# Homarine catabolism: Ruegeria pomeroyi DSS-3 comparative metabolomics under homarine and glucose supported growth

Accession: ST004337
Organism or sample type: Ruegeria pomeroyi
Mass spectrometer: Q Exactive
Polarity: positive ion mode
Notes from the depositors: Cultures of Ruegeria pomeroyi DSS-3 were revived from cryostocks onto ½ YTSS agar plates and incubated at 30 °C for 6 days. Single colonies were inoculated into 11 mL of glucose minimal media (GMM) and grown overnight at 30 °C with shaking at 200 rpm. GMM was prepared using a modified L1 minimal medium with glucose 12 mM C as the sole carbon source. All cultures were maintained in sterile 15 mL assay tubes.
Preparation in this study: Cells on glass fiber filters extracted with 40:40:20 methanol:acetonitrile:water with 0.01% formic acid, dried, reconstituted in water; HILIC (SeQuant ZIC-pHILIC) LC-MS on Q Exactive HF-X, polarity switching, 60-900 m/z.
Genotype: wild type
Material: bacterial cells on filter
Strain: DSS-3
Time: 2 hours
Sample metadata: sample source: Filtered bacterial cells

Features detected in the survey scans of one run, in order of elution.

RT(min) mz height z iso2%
23.14 160.0968 1.5e4 - -
23.15 181.0308 2.8e4 - -
23.17 122.9700 1.7e4 - -
23.18 418.8930 3.0e4 - -
23.18 161.9988 2.4e4 - -
23.18 201.9727 2.1e4 - -
23.18 140.9715 2.0e4 - -
23.18 195.9827 1.7e4 - -
23.20 239.9322 3.2e4 - -
23.20 277.9242 2.1e4 - -
23.20 141.0910 1.6e4 - -
23.20 177.9764 1.6e4 - -
23.22 62.9825 1.2e5 - -
23.22 261.9461 4.4e4 - -
23.22 256.9835 3.3e4 - -
23.22 220.9254 2.9e4 - -
23.22 199.0058 2.0e4 - -
23.22 415.9170 1.8e4 - -
23.23 60.0674 3.4e4 - -
23.23 303.9027 2.2e4 - -
23.23 318.1120 1.6e4 - -
23.23 217.0076 1.6e4 - -
23.25 139.0866 1.9e4 - -
23.26 255.9416 1.7e4 - -
23.28 122.0065 1.3e5 - -
23.29 203.0067 3.8e4 - -
23.29 218.9488 1.9e4 - -
23.31 215.9735 2.0e4 - -
23.31 340.9147 2.0e4 - -
23.31 335.9067 1.9e4 - -
23.31 180.9396 1.8e4 - -
23.31 149.0822 1.7e4 - -
23.37 188.9416 1.8e4 - -
23.39 108.0578 2.3e4 - -
23.40 123.0554 8.9e4 - -
23.40 274.9940 3.1e4 - -
23.40 250.9942 2.2e4 - -
23.40 150.0914 1.8e4 - -
23.42 92.0372 2.9e4 - -
23.43 259.9162 1.7e4 - -
23.45 437.9252 2.0e4 - -
23.45 328.9778 1.8e4 - -
23.45 208.0394 1.6e4 - -
23.48 311.9449 3.0e4 - -
23.48 277.9577 1.7e4 - -
23.50 453.9027 4.0e4 - -
23.50 92.0374 2.9e4 - -
23.50 487.8901 1.9e4 - -
23.50 293.0045 1.7e4 - -
23.50 188.1282 1.6e4 - -
23.51 82.0144 4.5e4 - -
23.51 346.9819 3.4e4 - -
23.53 185.9406 1.9e4 - -
23.53 113.0601 1.6e4 - -
23.53 284.9879 1.6e4 - -
23.55 144.1019 2.0e4 - -
23.58 181.9388 4.9e4 - -
23.59 158.1176 2.0e4 - -
23.59 413.8842 1.6e4 - -
23.61 199.9495 2.6e4 - -
23.61 144.0656 1.6e4 - -
23.63 370.9818 3.1e4 - -
23.63 183.9393 1.9e4 - -
23.63 127.0746 1.5e4 - -
23.64 186.9609 1.7e4 - -
23.64 335.9068 1.7e4 - -
23.64 68.0502 1.6e4 - -
23.66 137.0822 4.7e4 - -
23.66 452.8808 2.7e4 - -
23.66 123.0073 2.3e4 - -
23.66 300.9654 1.9e4 - -
23.66 112.0397 1.6e4 - -
23.67 142.0975 4.8e4 - -
23.69 215.0275 2.4e4 - -
23.69 169.1223 1.8e4 - -
23.69 283.9538 1.7e4 - -
23.71 61.0508 1.7e4 - -
23.72 130.0500 5.7e4 - -
23.75 419.9150 2.1e4 - -
23.75 208.0393 1.7e4 - -
23.75 188.9415 1.7e4 - -
23.77 163.0294 1.9e4 - -
23.79 97.0765 1.3e5 - -
23.79 87.0922 1.2e5 - -
23.79 60.0674 3.3e4 - -
23.79 135.1017 2.0e4 - -
23.79 281.9208 1.7e4 - -
23.79 226.7422 1.6e4 - -
23.80 179.0352 4.0e4 - -
23.80 196.0169 3.3e4 - -
23.80 198.0090 1.8e4 - -
23.80 123.1170 1.8e4 - -
23.82 125.0380 1.3e5 - -
23.82 222.1124 1.7e4 - -
23.83 403.9375 1.7e4 - -
23.83 127.0753 1.7e4 - -
23.85 112.0872 1.0e5 - -
23.85 131.9743 2.4e4 - -
23.87 122.5473 3.2e4 - -
23.87 239.0274 2.5e4 - -
23.87 247.9832 1.9e4 - -
23.87 86.0970 1.8e4 - -
23.87 104.9082 1.7e4 - -
23.87 188.1281 1.7e4 - -
23.87 107.0607 1.6e4 - -
23.87 198.1488 1.6e4 - -
23.88 218.9842 5.3e4 - -
23.88 275.9279 1.9e4 - -
23.88 437.9252 1.8e4 - -
23.90 163.0753 2.0e4 - -
23.90 213.0773 1.9e4 - -
23.90 300.9653 1.6e4 - -
23.90 95.0443 1.6e4 - -
23.91 111.0808 2.7e4 - -
23.91 127.0751 2.4e4 - -
23.93 139.0502 2.2e4 - -
23.93 228.2322 1.7e4 - -
23.93 199.1805 1.6e4 - -
23.94 125.0380 1.2e5 - -
23.94 124.0040 2.3e4 - -
23.94 97.0653 2.1e4 - -
23.94 156.1020 1.7e4 - -
23.94 70.0407 1.6e4 - -
23.96 123.0666 1.7e4 - -
23.96 142.0038 1.6e4 - -
23.97 96.0239 2.0e4 - -
23.97 145.9343 2.0e4 - -
23.99 257.9676 3.9e4 - -
23.99 199.1693 2.5e4 - -
23.99 181.0308 2.3e4 - -
23.99 137.0710 1.8e4 - -
23.99 283.9540 1.6e4 - -
24.00 124.0759 1.8e4 - -
24.00 172.0968 1.7e4 - -
24.02 128.1071 2.1e4 - -
24.02 123.1170 1.9e4 - -
24.04 124.0413 1.2e5 - -
24.04 174.1125 3.3e4 - -
24.04 199.0536 1.5e4 - -
24.05 315.9707 2.5e4 - -
24.05 148.0869 1.8e4 - -
24.05 122.9700 1.7e4 - -
24.05 236.9947 1.7e4 - -
24.05 159.0765 1.7e4 - -
24.05 199.9965 1.6e4 - -
24.07 95.0189 8.6e4 - -
24.07 101.0350 6.6e4 - -
24.07 277.0980 2.6e4 - -
24.07 452.8808 2.3e4 - -
24.07 199.0413 1.7e4 - -
24.08 99.5316 2.6e4 - -
24.08 140.9715 2.4e4 - -
24.08 437.9245 2.3e4 - -
24.08 144.0430 2.0e4 - -
24.08 89.0603 1.7e4 - -
24.10 176.9615 2.0e4 - -
24.10 187.9780 1.8e4 - -
24.10 140.0169 1.7e4 - -
24.12 164.0819 2.8e4 - -
24.12 157.0860 2.4e4 - -
24.12 225.2073 2.0e4 - -
24.12 91.0422 1.6e4 - -
24.13 175.1190 2.3e4 - -
24.13 126.0915 1.9e4 - -
24.13 280.9836 1.8e4 - -
24.13 260.9976 1.6e4 - -
24.15 152.1281 2.6e4 - -
24.15 77.0394 2.6e4 - -
24.15 82.5377 2.2e4 - -
24.15 157.1084 2.2e4 - -
24.15 226.7373 2.2e4 - -
24.15 123.0748 2.2e4 - -
24.15 150.0663 2.0e4 - -
24.15 256.9756 1.8e4 - -
24.15 182.0924 1.7e4 - -
24.15 108.0447 1.7e4 - -
24.16 100.0591 2.2e4 - -
24.16 131.9743 1.6e4 - -
24.18 172.1081 2.7e4 - -
24.18 160.0229 2.7e4 - -
24.18 302.8687 2.1e4 - -
24.18 121.9732 1.7e4 - -
24.18 112.0953 1.6e4 - -
24.19 169.0459 3.5e4 - -
24.19 113.0792 2.1e4 - -
24.19 153.0659 1.9e4 - -
24.19 413.8839 1.9e4 - -
24.19 153.9578 1.6e4 - -
24.21 125.0380 1.3e5 - -
24.21 115.0756 2.8e4 - -
24.21 142.9963 2.5e4 - -
24.21 151.0714 2.5e4 - -
24.21 180.9396 2.2e4 - -
24.21 89.0796 2.0e4 - -
24.21 152.1182 2.0e4 - -
24.21 238.0349 1.9e4 - -
24.21 122.0450 1.9e4 - -
24.21 173.0812 1.8e4 - -
24.21 155.0563 1.8e4 - -
24.21 277.9240 1.8e4 - -
